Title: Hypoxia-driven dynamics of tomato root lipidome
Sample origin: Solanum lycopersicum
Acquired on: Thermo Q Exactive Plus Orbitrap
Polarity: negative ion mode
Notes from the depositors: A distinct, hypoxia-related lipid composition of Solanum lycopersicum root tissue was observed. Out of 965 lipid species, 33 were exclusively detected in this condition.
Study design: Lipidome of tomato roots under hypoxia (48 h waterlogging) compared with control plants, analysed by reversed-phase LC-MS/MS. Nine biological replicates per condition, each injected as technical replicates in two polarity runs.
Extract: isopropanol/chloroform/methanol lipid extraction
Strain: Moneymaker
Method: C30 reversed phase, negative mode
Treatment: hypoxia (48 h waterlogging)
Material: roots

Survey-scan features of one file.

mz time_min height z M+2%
863.566 16.42 6.0e4 1 -
112.998 16.45 7.1e4 - -
779.605 16.45 6.1e4 - -
623.505 16.53 2.1e5 1 -
158.983 16.53 1.4e5 - -
977.643 16.53 7.4e4 1 -
111.007 16.53 5.8e4 - -
160.934 16.53 5.6e4 - -
342.855 16.58 2.8e5 - -
343.853 16.58 7.8e4 - -
100.925 16.61 4.3e5 - -
198.864 16.61 1.9e5 - -
242.906 16.64 1.2e5 - -
259.901 16.66 6.7e5 - -
844.608 16.66 2.6e5 1 -
115.915 16.66 1.6e5 - -
158.968 16.66 1.5e5 - -
144.916 16.66 7.9e4 - -
127.039 16.66 7.3e4 - -
134.921 16.69 2.0e5 - -
475.379 16.69 1.6e5 1 -
158.981 16.69 1.3e5 - -
158.910 16.72 1.3e5 - -
814.606 16.72 1.1e5 1 -
700.503 16.72 7.5e4 - -
144.928 16.72 6.9e4 - -
100.925 16.74 5.4e5 - -
130.928 16.74 4.0e5 - -
749.534 16.74 3.7e5 1 12
176.912 16.77 2.0e5 - -
704.524 16.77 5.8e4 - -
113.023 16.82 2.3e5 - -
159.039 16.82 1.2e5 - -
115.915 16.85 1.3e5 - -
158.892 16.85 6.3e4 - -
956.676 16.88 2.0e5 1 22
158.981 16.88 1.4e5 - -
551.199 16.88 1.2e5 - -
407.169 16.88 8.1e4 - -
642.547 16.88 7.3e4 1 -
891.469 16.90 5.8e4 1 -
643.179 16.93 4.4e5 1 16
768.555 16.93 2.9e5 1 16
597.189 16.93 2.8e5 1 10
629.127 16.93 1.0e5 1 -
173.925 16.93 9.9e4 - -
112.998 16.93 7.0e4 - -
641.184 16.93 5.5e4 - -
112.946 16.96 1.3e5 - -
930.659 16.96 8.1e4 1 -
134.921 16.98 2.2e5 - -
159.040 16.98 1.2e5 - -
100.925 17.01 5.9e5 - -
583.136 17.01 1.1e5 - -
521.340 17.01 1.1e5 - -
806.591 17.01 6.2e4 1 -
130.928 17.04 4.1e5 - -
112.980 17.04 1.8e5 - -
158.967 17.04 1.4e5 - -
115.879 17.04 1.4e5 - -
158.892 17.04 6.1e4 - -
115.915 17.06 1.7e5 - -
144.928 17.06 7.7e4 - -
844.608 17.09 3.5e5 1 -
115.960 17.14 1.6e5 - -
116.969 17.14 9.4e4 - -
589.484 17.14 8.8e4 1 -
203.883 17.14 5.6e4 - -
826.560 17.17 8.4e4 1 -
953.528 17.17 7.8e4 1 -
193.931 17.17 6.2e4 - -
801.574 17.17 5.8e4 - -
840.576 17.17 5.8e4 - -
189.920 17.20 4.8e5 - -
666.529 17.20 1.9e5 1 -
197.856 17.20 7.2e4 - -
598.542 17.22 4.5e5 1 9
712.520 17.22 1.9e5 1 -
112.980 17.22 1.8e5 - -
856.608 17.25 4.1e5 1 14
832.608 17.25 3.3e5 1 14
134.921 17.25 2.4e5 - -
756.555 17.25 2.3e5 1 -
144.928 17.25 8.8e4 - -
116.034 17.25 7.3e4 - -
213.918 17.25 6.5e4 - -
145.930 17.28 4.7e5 - -
112.945 17.28 1.9e5 - -
228.853 17.28 1.1e5 - -
230.986 17.28 8.7e4 - -
827.590 17.28 7.0e4 1 -
794.570 17.30 6.9e4 1 -
320.861 17.30 6.1e4 - -
101.923 17.33 1.7e5 - -
100.945 17.33 5.5e4 - -
147.920 17.36 2.6e5 - -
117.924 17.36 2.4e5 - -
115.915 17.36 1.8e5 - -
115.959 17.36 1.6e5 - -
116.968 17.36 9.7e4 - -
115.925 17.36 9.0e4 - -
158.892 17.36 6.6e4 - -
100.925 17.38 5.9e5 - -
112.980 17.38 1.8e5 - -
144.916 17.38 9.9e4 - -
814.561 17.41 6.7e5 1 13
160.934 17.41 1.3e5 - -
158.910 17.41 1.1e5 - -
144.865 17.41 8.8e4 - -
115.879 17.44 1.7e5 - -
535.416 17.46 4.6e5 1 -
256.906 17.46 3.5e5 - -
158.981 17.46 1.4e5 - -
763.550 17.46 1.1e5 - -
293.870 17.46 6.4e4 - -
113.023 17.49 2.3e5 - -
181.086 17.49 7.1e4 - -
100.925 17.52 6.2e5 - -
112.998 17.52 7.4e4 - -
854.629 17.52 7.3e4 - -
199.850 17.54 6.0e5 - -
201.858 17.54 3.8e5 - -
115.924 17.54 1.8e5 - -
242.906 17.54 1.6e5 - -
257.908 17.54 1.2e5 - -
144.928 17.54 1.0e5 - -
246.824 17.54 6.9e4 - -
214.914 17.54 6.0e4 - -
130.928 17.57 4.2e5 - -
303.899 17.57 4.0e5 1 -
115.923 17.57 1.5e5 - -
335.856 17.57 1.3e5 - -
202.857 17.57 9.4e4 - -
116.931 17.57 9.3e4 - -
144.977 17.57 6.8e4 - -
335.912 17.57 6.2e4 - -
132.915 17.57 5.9e4 - -
417.876 17.59 2.3e5 - -
132.926 17.59 8.9e4 - -
200.851 17.62 1.5e5 - -
307.904 17.62 7.7e4 - -
127.039 17.62 6.3e4 - -
112.997 17.65 7.5e4 - -
401.881 17.65 6.1e4 - -
113.024 17.67 1.5e5 - -
244.849 17.67 9.3e4 - -
116.969 17.67 7.8e4 - -
547.297 17.67 5.9e4 - -
756.555 17.70 3.3e5 1 16
134.921 17.70 2.4e5 - -
549.298 17.70 8.6e4 - -
471.384 17.73 3.8e5 1 -
132.927 17.73 6.0e4 - -
545.297 17.73 5.5e4 - -
100.925 17.75 5.3e5 - -
115.879 17.75 1.7e5 - -
806.592 17.75 7.5e4 - -
119.933 17.75 6.9e4 - -
146.930 17.75 6.8e4 - -
130.928 17.78 4.4e5 - -
144.916 17.78 9.4e4 - -
100.929 17.78 6.1e4 - -
418.876 17.83 8.6e4 - -
134.921 17.86 2.7e5 - -
113.023 17.86 2.4e5 - -
115.915 17.86 1.7e5 - -
159.040 17.86 1.2e5 - -
239.060 17.86 6.4e4 - -
100.925 17.89 5.5e5 - -
115.880 17.89 1.2e5 - -
158.911 17.89 9.8e4 - -
116.887 17.89 8.0e4 - -
744.555 17.89 5.7e4 - -
113.023 17.94 2.4e5 - -
115.960 17.94 1.6e5 - -
827.590 17.94 1.0e5 1 -
144.979 17.94 8.4e4 - -
148.938 17.97 1.1e5 - -
158.892 17.97 5.9e4 - -
886.663 17.97 5.7e4 1 -
112.998 18.02 6.6e4 - -
115.879 18.05 1.6e5 - -
144.917 18.07 8.8e4 - -
115.915 18.10 1.9e5 - -
756.555 18.10 1.1e5 1 -
127.039 18.10 6.3e4 - -
654.568 18.10 5.5e4 - -
158.968 18.13 1.5e5 - -
116.969 18.13 9.6e4 - -
119.933 18.13 6.5e4 - -
112.989 18.15 1.6e5 - -
340.860 18.15 9.4e4 - -
135.894 18.18 1.8e5 - -
158.909 18.18 1.4e5 - -
615.499 18.18 6.5e4 - -
136.890 18.21 4.3e5 - -
862.654 18.21 1.7e5 1 -
158.983 18.21 1.5e5 - -
384.263 18.21 1.3e5 - -
975.627 18.21 8.6e4 1 -
681.513 18.21 8.2e4 - -
134.921 18.23 2.5e5 - -
260.899 18.23 1.8e5 - -
158.967 18.23 1.7e5 - -
150.888 18.23 8.9e4 - -
137.891 18.23 6.7e4 - -
132.899 18.26 8.4e4 - -
849.589 18.26 7.0e4 1 -
100.925 18.28 5.8e5 1 -
158.981 18.28 1.7e5 - -
115.878 18.28 1.4e5 1 -
158.908 18.28 1.3e5 1 -
974.624 18.28 1.2e5 - -
112.944 18.31 1.6e5 - -
840.576 18.34 3.1e5 1 -
144.931 18.34 6.7e4 - -
932.676 18.36 2.5e5 1 27
102.931 18.36 2.3e5 - -
714.508 18.36 9.4e4 1 -
100.925 18.42 6.4e5 - -
116.924 18.42 1.3e5 - -
158.892 18.42 6.4e4 - -
119.923 18.44 1.9e5 - -
101.923 18.44 1.8e5 - -
158.981 18.44 1.4e5 - -
100.945 18.44 7.1e4 - -
117.924 18.47 2.4e5 - -
210.916 18.47 2.1e5 - -
115.959 18.47 1.6e5 - -
115.941 18.47 1.2e5 - -
144.916 18.47 9.6e4 - -
142.979 18.47 7.6e4 - -
112.998 18.47 7.4e4 - -
100.925 18.50 6.4e5 - -
130.928 18.50 4.2e5 - -
112.980 18.50 2.0e5 - -
115.879 18.50 1.7e5 - -
101.940 18.50 1.4e5 - -
116.886 18.50 1.1e5 - -
417.876 18.52 1.9e5 1 -
115.915 18.52 1.6e5 - -
134.921 18.55 2.4e5 - -
842.591 18.55 1.7e5 1 -
575.393 18.55 1.4e5 - -
144.916 18.55 9.4e4 - -
828.577 18.58 2.1e5 1 14
112.945 18.58 2.1e5 - -
744.555 18.58 1.7e5 1 -
144.928 18.58 1.0e5 - -
197.856 18.58 7.4e4 - -
127.039 18.60 6.6e4 - -
782.571 18.63 6.8e4 1 -
112.998 18.63 6.7e4 - -
158.892 18.63 6.4e4 - -
196.854 18.63 5.5e4 - -
341.857 18.68 2.3e5 - -
332.827 18.68 1.0e5 - -
515.447 18.68 9.9e4 1 -
280.898 18.68 5.5e4 - -
847.626 18.71 7.1e4 - -
100.966 18.71 6.0e4 - -
709.563 18.74 5.7e4 1 -
138.018 18.76 2.9e5 1 -
274.896 18.76 2.2e5 - -
113.024 18.76 1.7e5 - -
275.896 18.76 5.5e4 - -
113.988 18.79 6.6e5 - -
112.980 18.79 2.3e5 - -
846.623 18.79 1.2e5 - -
996.707 18.79 6.7e4 1 -
130.928 18.84 3.6e5 - -
844.652 18.84 1.8e5 1 -
145.086 18.84 1.4e5 - -
609.558 18.84 1.2e5 1 -
723.535 18.84 6.8e4 - -
115.879 18.90 1.7e5 - -
228.994 18.90 9.9e4 - -
322.798 18.90 5.5e4 - -
100.925 18.92 5.3e5 - -
765.529 18.92 4.7e5 1 15
874.663 18.92 2.8e5 1 17
811.519 18.92 1.5e5 1 -
115.915 18.95 1.6e5 - -
119.933 18.95 7.5e4 - -
814.597 18.95 6.1e4 - -
134.921 18.98 2.6e5 - -
157.983 18.98 6.2e4 - -
782.571 19.00 2.1e5 1 -
112.998 19.00 8.9e4 - -
125.023 19.08 6.7e4 - -
127.039 19.08 6.4e4 - -
100.925 19.11 5.9e5 - -
529.463 19.11 1.8e5 1 -
849.588 19.11 1.1e5 1 -
144.928 19.11 8.1e4 - -
540.313 19.11 6.1e4 - -
132.927 19.11 5.9e4 - -
946.690 19.11 5.7e4 - -
842.637 19.13 5.5e5 1 18
145.926 19.13 1.8e5 - -
796.587 19.13 8.6e4 1 -
134.921 19.16 2.5e5 - -
158.982 19.19 1.6e5 - -
130.928 19.21 3.9e5 - -
116.969 19.21 1.0e5 - -
113.023 19.24 2.6e5 - -
112.981 19.24 2.0e5 - -
115.960 19.24 1.6e5 1 -
159.039 19.24 1.4e5 - -
144.980 19.24 8.0e4 - -
158.892 19.24 7.9e4 - -
239.060 19.24 6.1e4 - -
165.040 19.27 6.8e4 - -
111.007 19.27 5.5e4 - -
144.916 19.29 9.1e4 - -
115.925 19.29 6.4e4 - -
115.915 19.32 1.7e5 - -
158.968 19.32 1.5e5 - -
144.928 19.35 8.5e4 - -
868.608 19.43 9.0e4 1 -
144.916 19.43 8.9e4 - -
100.966 19.43 7.7e4 - -
115.916 19.45 1.1e5 - -
854.592 19.48 1.9e5 1 -
872.638 19.48 9.5e4 1 -
100.925 19.51 5.4e5 - -
130.928 19.51 4.0e5 - -
874.663 19.51 1.8e5 1 25
214.909 19.51 1.1e5 - -
115.879 19.53 1.6e5 - -
629.127 19.53 8.5e4 - -
100.925 19.56 5.9e5 - -
112.946 19.56 1.9e5 - -
230.986 19.59 8.8e4 - -
812.572 19.61 5.2e5 1 16
766.582 19.61 4.6e5 1 14
884.639 19.61 3.3e5 1 18
529.463 19.61 1.7e5 1 -
798.520 19.61 5.8e4 - -
453.226 19.61 5.5e4 - -
115.915 19.64 1.6e5 - -
652.588 19.64 9.6e4 - -
116.968 19.67 9.8e4 - -
112.998 19.67 7.9e4 - -
856.606 19.67 6.6e4 1 -
115.960 19.69 1.7e5 1 -
159.039 19.69 1.3e5 - -
206.883 19.69 8.1e4 - -
119.933 19.72 6.0e4 - -
158.981 19.75 1.5e5 - -
183.897 19.77 5.7e4 - -
872.639 19.85 2.5e5 1 -
190.920 19.85 7.5e4 - -
158.892 19.85 7.5e4 - -
112.980 19.88 2.0e5 - -
112.945 19.88 1.9e5 - -
577.499 19.88 6.6e4 1 -
856.652 19.91 1.3e5 1 -
851.605 19.91 8.7e4 1 -
826.597 19.93 1.1e5 1 -
287.866 19.93 5.5e4 - -
490.786 19.96 5.8e4 - -
158.968 20.01 1.3e5 - -
127.039 20.01 8.0e4 - -
858.667 20.01 5.8e4 - -
213.910 20.04 4.0e5 - -
115.925 20.04 8.8e4 - -
116.887 20.04 8.4e4 - -
784.586 20.07 3.2e5 1 -
998.723 20.07 2.6e5 1 -
840.613 20.07 7.1e4 1 -
158.892 20.09 7.5e4 - -
102.936 20.12 7.8e4 - -
769.584 20.12 6.2e4 - -
723.578 20.15 9.8e4 - -
112.981 20.20 1.9e5 - -
112.998 20.20 7.7e4 - -
158.967 20.22 1.5e5 - -
112.980 20.25 2.2e5 - -
113.024 20.25 1.2e5 - -
116.886 20.25 1.0e5 - -
158.983 20.28 1.1e5 - -
100.945 20.28 6.2e4 - -
115.915 20.30 1.8e5 - -
330.857 20.30 1.6e5 - -
334.855 20.33 2.1e5 - -
860.639 20.33 5.9e4 1 -
856.651 20.33 5.8e4 - -
134.921 20.36 2.4e5 - -
162.892 20.36 2.1e5 - -
332.855 20.36 1.3e5 - -
189.888 20.36 7.8e4 - -
228.905 20.38 2.1e5 - -
115.924 20.38 1.8e5 - -
115.916 20.38 1.7e5 - -
826.589 20.38 7.7e4 - -
827.590 20.38 7.0e4 - -
499.416 20.38 5.7e4 - -
150.933 20.38 5.6e4 - -
712.610 20.41 1.7e5 1 -
